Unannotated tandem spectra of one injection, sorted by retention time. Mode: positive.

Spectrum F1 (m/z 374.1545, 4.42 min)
(215.025;4)
(217.040;2)
(230.048;12)
(231.056;20)
(232.059;3)
(243.057;37)
(244.060;6)
(249.067;2)
(253.084;3)
(272.083;7)
(295.094;2)
(356.142;67)
(357.144;13)
(374.153;100)

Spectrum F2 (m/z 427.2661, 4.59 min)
(165.091;8)
(169.100;6)
(171.113;5)
(183.118;11)
(209.137;4)
(211.150;11)
(318.234;4)
(336.238;6)
(353.248;20)
(354.247;15)
(355.255;7)
(371.259;10)
(372.261;10)
(389.267;6)
(390.270;6)
(407.274;6)
(408.296;5)
(425.255;21)
(425.304;6)
(427.267;100)

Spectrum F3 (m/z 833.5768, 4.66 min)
(213.163;5)
(337.249;8)
(353.245;4)
(355.264;100)
(356.266;24)
(369.241;4)
(371.257;7)
(372.260;3)
(373.272;53)
(374.277;11)
(389.267;11)
(390.272;4)
(391.283;14)
(392.286;4)
(423.273;4)
(424.301;3)
(425.304;4)
(426.321;40)
(427.264;8)
(427.323;8)
(429.262;3)
(431.279;4)
(632.409;4)
(815.564;3)
(817.583;10)
(818.584;8)
(833.580;5)

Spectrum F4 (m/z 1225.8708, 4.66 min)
(337.252;11)
(355.266;91)
(355.882;4)
(356.268;72)
(357.270;7)
(373.277;100)
(373.907;4)
(374.278;70)
(375.280;7)
(391.285;48)
(392.287;11)
(799.570;10)
(800.574;4)
(817.586;86)
(818.589;77)
(819.590;39)
(820.588;5)

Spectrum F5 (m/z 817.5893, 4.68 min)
(207.138;4)
(213.164;8)
(241.195;5)
(245.154;6)
(247.169;3)
(261.185;3)
(319.243;7)
(337.253;18)
(338.257;4)
(355.266;100)
(355.882;3)
(356.268;63)
(357.271;8)
(373.276;82)
(374.278;45)
(375.279;5)
(391.286;46)
(392.288;12)
(781.563;4)
(799.574;16)
(800.576;7)
(817.584;26)

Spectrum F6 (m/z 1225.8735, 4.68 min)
(337.253;10)
(355.267;92)
(355.881;3)
(356.268;55)
(357.270;5)
(373.277;100)
(374.278;62)
(375.280;6)
(391.285;33)
(392.288;7)
(799.570;7)
(800.573;3)
(817.586;85)
(818.589;69)
(819.590;22)
(820.592;4)

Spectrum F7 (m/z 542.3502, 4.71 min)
(122.028;7)
(133.087;11)
(143.082;10)
(145.102;8)
(159.117;13)
(165.127;8)
(171.114;8)
(183.124;7)
(187.146;10)
(197.135;7)
(199.147;14)
(209.129;10)
(211.148;12)
(213.161;14)
(215.183;12)
(217.153;8)
(223.144;7)
(225.168;9)
(251.178;8)
(253.197;14)
(257.105;8)
(300.150;9)
(319.240;9)
(337.252;14)
(349.288;15)
(470.306;7)
(486.321;17)
(487.324;17)
(488.316;15)
(504.332;16)
(505.331;12)
(506.327;12)
(522.345;9)
(524.339;13)
(527.330;7)
(542.351;100)

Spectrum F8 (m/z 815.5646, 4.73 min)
(157.096;4)
(181.126;3)
(207.136;4)
(213.164;4)
(228.184;3)
(229.159;4)
(245.150;3)
(247.170;6)
(317.233;3)
(325.251;6)
(326.256;4)
(335.236;15)
(336.240;6)
(353.248;40)
(354.250;14)
(355.261;30)
(356.266;5)
(371.257;61)
(372.260;12)
(373.270;27)
(374.277;5)
(376.204;3)
(389.267;66)
(390.271;17)
(391.285;7)
(394.212;4)
(407.279;100)
(408.283;23)
(409.286;7)
(429.263;5)
(797.548;4)
(813.548;4)
(815.556;6)

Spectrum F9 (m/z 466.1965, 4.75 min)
(93.069;5)
(119.083;5)
(137.094;6)
(156.077;9)
(157.098;6)
(163.150;5)
(169.097;7)
(173.130;5)
(185.131;6)
(225.101;8)
(253.188;7)
(271.109;7)
(285.121;7)
(304.127;8)
(308.194;7)
(332.144;5)
(343.129;5)
(347.161;5)
(355.266;7)
(371.256;6)
(379.167;5)
(379.297;9)
(387.246;6)
(389.149;7)
(392.149;5)
(393.158;6)
(393.278;6)
(397.307;15)
(406.182;9)
(427.239;8)
(447.303;6)
(449.182;6)
(451.171;7)
(464.200;6)
(464.311;24)
(466.196;100)

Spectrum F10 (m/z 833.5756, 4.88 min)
(181.122;3)
(245.152;5)
(271.168;6)
(335.235;6)
(353.246;93)
(354.249;21)
(355.259;6)
(371.258;100)
(372.261;29)
(373.270;9)
(389.268;41)
(390.270;12)
(407.280;61)
(408.281;15)
(425.290;67)
(426.291;20)
(429.202;3)
(431.277;6)

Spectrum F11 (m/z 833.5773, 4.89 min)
(121.100;7)
(133.088;5)
(147.122;8)
(155.074;5)
(177.111;5)
(239.177;7)
(243.149;6)
(245.153;5)
(271.169;6)
(335.232;5)
(353.247;95)
(354.252;18)
(355.261;12)
(356.261;6)
(371.258;100)
(372.263;25)
(373.266;15)
(374.275;6)
(389.268;42)
(390.272;9)
(405.271;5)
(407.279;34)
(408.280;12)
(409.260;9)
(424.300;5)
(425.291;47)
(426.293;11)
(427.253;7)
(428.275;6)
(431.270;4)
(815.605;5)

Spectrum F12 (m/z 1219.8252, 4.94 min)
(271.169;3)
(335.237;10)
(353.249;81)
(354.251;18)
(371.258;44)
(372.263;11)
(389.270;100)
(390.272;22)
(391.276;3)
(407.280;93)
(408.283;21)
(409.285;4)
(813.554;91)
(814.556;57)
(815.557;13)

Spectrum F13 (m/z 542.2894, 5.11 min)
(103.038;3)
(162.112;100)
(163.115;12)
(339.172;6)
(483.217;10)
(484.225;4)
(542.288;20)

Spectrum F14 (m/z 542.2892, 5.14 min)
(103.040;3)
(162.112;100)
(163.115;11)
(339.175;6)
(381.183;3)
(483.214;5)
(542.288;14)

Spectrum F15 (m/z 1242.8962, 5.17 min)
(355.263;39)
(356.266;10)
(373.275;100)
(374.277;20)
(375.279;4)
(391.284;12)
(392.288;3)
(426.322;61)
(427.325;14)
(431.278;9)
(799.569;3)
(817.582;24)
(818.586;11)
(834.610;69)
(835.613;35)
(836.616;8)
(839.563;7)

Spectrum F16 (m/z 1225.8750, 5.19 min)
(337.253;11)
(355.267;88)
(355.883;5)
(356.269;77)
(357.270;11)
(373.277;95)
(373.912;11)
(374.280;83)
(375.280;19)
(391.285;29)
(392.289;7)
(781.562;4)
(799.572;12)
(800.574;6)
(817.586;100)
(818.589;90)
(819.592;64)
(820.592;10)

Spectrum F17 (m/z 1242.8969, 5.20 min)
(355.263;48)
(356.267;12)
(373.275;100)
(374.278;22)
(375.280;4)
(391.285;16)
(392.288;4)
(426.322;79)
(427.324;21)
(428.326;3)
(431.277;12)
(799.571;5)
(817.584;27)
(818.586;11)
(819.589;5)
(834.611;79)
(835.614;41)
(836.615;12)
(839.562;9)

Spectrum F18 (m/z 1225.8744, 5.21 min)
(337.252;9)
(355.267;92)
(355.882;5)
(356.268;73)
(357.269;8)
(373.277;100)
(373.910;7)
(374.279;85)
(375.281;15)
(391.283;24)
(392.287;5)
(781.562;4)
(799.573;10)
(800.575;5)
(817.586;100)
(818.590;93)
(819.592;55)
(820.592;8)

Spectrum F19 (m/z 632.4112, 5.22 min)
(163.151;5)
(187.149;6)
(199.150;17)
(241.192;6)
(245.157;9)
(247.168;6)
(353.255;5)
(355.263;100)
(356.267;24)
(373.273;35)
(374.275;13)
(391.280;9)
(419.269;5)
(429.233;11)
(431.273;7)
(437.270;9)
(447.242;30)
(448.245;6)
(465.254;48)
(466.253;18)
(483.258;15)
(623.906;11)
(632.413;22)

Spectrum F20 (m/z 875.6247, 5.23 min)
(213.164;6)
(227.182;3)
(245.153;4)
(255.211;3)
(285.184;4)
(355.263;51)
(356.266;13)
(357.268;4)
(373.274;28)
(374.278;8)
(381.316;11)
(395.294;8)
(399.325;17)
(400.326;4)
(413.305;100)
(414.308;25)
(415.310;6)
(417.335;11)
(418.339;4)
(431.315;50)
(432.318;19)
(433.322;5)
(449.328;8)
(450.331;3)
(467.338;11)
(470.384;24)
(471.386;4)
(857.616;7)
(858.613;3)
(861.644;5)
(862.640;4)
(875.622;27)

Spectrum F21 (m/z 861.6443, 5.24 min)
(145.100;6)
(215.178;3)
(225.163;3)
(227.178;4)
(241.195;4)
(253.195;8)
(255.211;5)
(271.205;4)
(281.224;4)
(339.266;3)
(355.262;39)
(356.265;16)
(357.267;3)
(363.303;6)
(364.311;4)
(373.273;22)
(374.275;10)
(381.315;52)
(382.317;12)
(383.320;4)
(399.326;100)
(400.329;30)
(401.330;7)
(414.301;4)
(417.335;70)
(418.338;23)
(419.341;5)
(435.347;16)
(436.350;7)
(453.356;14)
(454.363;3)
(843.632;9)
(844.634;6)
(861.642;33)

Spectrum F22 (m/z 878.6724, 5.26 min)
(227.180;4)
(253.193;6)
(255.209;4)
(355.263;22)
(356.264;7)
(363.304;8)
(373.273;18)
(374.278;5)
(381.315;71)
(382.317;21)
(399.326;62)
(400.328;21)
(401.331;5)
(413.303;9)
(414.304;3)
(417.336;53)
(418.340;18)
(426.321;7)
(431.314;7)
(435.348;4)
(453.356;8)
(470.384;100)
(471.386;28)
(472.304;3)
(472.387;6)
(475.338;16)
(843.640;5)
(861.644;23)
(862.646;15)
(863.654;6)
(878.666;7)

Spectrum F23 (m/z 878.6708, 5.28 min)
(109.100;7)
(253.197;6)
(254.201;4)
(307.240;11)
(325.250;19)
(326.254;7)
(343.261;27)
(344.264;12)
(355.262;29)
(356.267;6)
(361.270;6)
(363.305;10)
(364.308;8)
(373.273;16)
(374.274;5)
(381.315;91)
(382.318;23)
(383.319;5)
(399.323;73)
(400.328;14)
(417.335;44)
(418.338;14)
(419.345;4)
(426.323;8)
(435.344;7)
(453.357;27)
(454.364;9)
(455.360;5)
(470.383;100)
(471.384;26)
(472.306;5)
(472.389;8)
(475.337;25)
(861.640;39)
(862.643;16)
(878.672;9)

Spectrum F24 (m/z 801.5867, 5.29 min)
(141.018;3)
(159.116;4)
(213.160;3)
(245.154;7)
(319.240;5)
(337.252;5)
(355.262;100)
(356.265;29)
(357.274;5)
(371.260;5)
(373.272;86)
(374.274;25)
(375.282;6)
(391.282;19)
(392.287;5)

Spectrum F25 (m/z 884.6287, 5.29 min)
(253.192;3)
(283.210;4)
(325.251;6)
(326.255;5)
(343.257;3)
(344.271;4)
(355.264;5)
(356.259;3)
(362.270;3)
(417.334;4)
(418.336;4)
(431.276;15)
(432.279;11)
(453.354;5)
(454.362;6)
(455.364;3)
(472.330;4)
(473.317;3)
(475.339;100)
(476.343;19)
(493.348;6)
(494.353;4)
(863.636;5)
(884.630;11)

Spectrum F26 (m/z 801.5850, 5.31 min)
(213.163;4)
(245.154;5)
(247.168;3)
(337.251;6)
(355.263;100)
(356.266;26)
(357.276;12)
(358.280;5)
(373.273;87)
(374.277;19)
(375.285;4)
(391.284;13)
(392.288;6)
(410.326;7)

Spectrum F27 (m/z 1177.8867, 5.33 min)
(339.268;7)
(357.281;100)
(358.283;42)
(359.285;4)
(375.290;20)
(376.292;6)
(749.572;9)
(750.574;5)
(767.583;9)
(768.586;5)
(785.594;12)
(786.095;5)
(786.595;7)

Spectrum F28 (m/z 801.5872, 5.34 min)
(245.153;7)
(247.168;4)
(261.183;4)
(337.252;4)
(355.263;100)
(356.265;25)
(357.277;23)
(358.281;7)
(373.273;69)
(374.277;24)
(375.284;6)
(391.284;15)
(409.297;3)
(410.326;15)

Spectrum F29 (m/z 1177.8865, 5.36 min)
(155.072;4)
(182.126;3)
(199.095;6)
(201.163;5)
(205.103;4)
(215.185;7)
(229.189;5)
(243.206;4)
(301.223;4)
(339.268;6)
(340.275;7)
(357.279;100)
(358.282;36)
(367.150;5)
(373.271;4)
(375.288;17)
(376.294;9)
(749.576;6)
(750.566;9)
(767.581;16)
(768.588;4)
(769.587;3)
(785.591;12)
(786.593;7)

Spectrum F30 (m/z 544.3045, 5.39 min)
(103.038;4)
(133.106;4)
(138.058;4)
(157.103;4)
(161.136;3)
(162.112;100)
(163.116;7)
(337.255;3)
(341.189;6)
(412.295;3)
(413.265;5)
(485.229;6)
(486.236;4)
(506.325;9)
(507.334;7)
(524.377;3)
(541.334;3)
(542.395;4)
(544.307;25)

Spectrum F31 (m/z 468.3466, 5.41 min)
(107.087;8)
(119.083;5)
(145.099;12)
(157.088;4)
(159.116;16)
(160.120;6)
(161.132;4)
(175.146;8)
(185.129;9)
(199.147;10)
(201.164;6)
(213.162;7)
(215.178;5)
(223.152;5)
(227.178;4)
(229.195;5)
(239.175;7)
(241.192;5)
(253.195;5)
(254.208;6)
(255.211;7)
(269.189;4)
(305.211;6)
(319.227;7)
(321.252;9)
(339.260;8)
(367.301;15)
(368.298;5)
(413.304;100)
(414.309;42)
(415.305;4)
(431.315;61)
(432.319;20)
(433.320;7)
(466.284;4)
(468.341;5)

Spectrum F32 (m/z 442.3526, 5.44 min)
(105.070;2)
(107.084;5)
(121.100;3)
(144.098;3)
(151.116;3)
(161.103;3)
(161.133;2)
(165.057;2)
(203.191;2)
(365.266;2)
(383.280;3)
(425.279;2)
(428.306;2)
(440.250;3)
(440.327;4)
(442.353;100)

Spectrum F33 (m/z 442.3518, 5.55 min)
(137.093;3)
(440.336;17)
(442.352;100)

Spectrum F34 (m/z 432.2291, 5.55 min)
(144.088;2)
(144.137;2)
(168.089;2)
(170.154;18)
(171.157;2)
(189.049;2)
(203.037;5)
(210.042;2)
(211.046;2)
(217.040;6)
(221.052;2)
(229.040;4)
(230.049;9)
(231.055;4)
(235.055;1)
(245.073;8)
(247.051;4)
(248.065;3)
(263.084;4)
(263.231;2)
(268.109;2)
(271.088;2)
(288.115;4)
(355.266;3)
(357.279;2)
(373.271;2)
(403.338;2)
(413.269;4)
(413.307;2)
(414.217;16)
(415.224;4)
(415.317;2)
(416.230;2)
(430.214;3)
(432.229;100)

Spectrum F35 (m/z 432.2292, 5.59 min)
(109.100;5)
(133.063;4)
(170.151;18)
(177.127;3)
(217.037;7)
(221.231;3)
(230.047;5)
(231.055;4)
(245.071;5)
(247.051;3)
(263.083;5)
(263.233;5)
(279.231;4)
(295.261;8)
(397.319;3)
(413.307;4)
(414.218;12)
(415.232;4)
(416.287;9)
(417.332;4)
(430.210;5)
(432.228;100)

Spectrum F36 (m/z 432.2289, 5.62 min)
(109.099;6)
(133.063;13)
(134.069;9)
(170.153;19)
(229.039;6)
(229.065;9)
(230.051;13)
(245.074;7)
(279.235;6)
(287.200;6)
(288.116;9)
(295.259;7)
(296.263;10)
(303.233;5)
(311.255;8)
(395.291;8)
(397.315;6)
(414.218;26)
(415.224;6)
(416.290;6)
(417.319;7)
(432.228;100)

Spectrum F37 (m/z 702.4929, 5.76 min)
(119.085;3)
(240.267;4)
(252.266;5)
(270.279;35)
(271.281;8)
(288.290;100)
(289.293;17)
(702.493;10)

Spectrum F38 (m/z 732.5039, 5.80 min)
(270.280;6)
(282.278;16)
(283.283;4)
(300.289;14)
(318.301;100)
(319.305;20)
(437.193;5)

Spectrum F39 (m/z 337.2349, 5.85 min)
(335.220;13)
(337.235;100)

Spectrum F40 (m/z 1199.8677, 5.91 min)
(357.278;7)
(415.283;100)
(416.285;22)
(417.288;4)
(433.292;16)
(434.295;5)
(807.575;31)
(808.577;17)
(809.579;5)

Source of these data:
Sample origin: Homo sapiens
Mass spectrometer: maXis
Study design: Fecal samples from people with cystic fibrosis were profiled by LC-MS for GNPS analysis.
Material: feces
Clinical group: cystic fibrosis
Project: CF Fecal study
Tags: cystic fibrosis, fecal
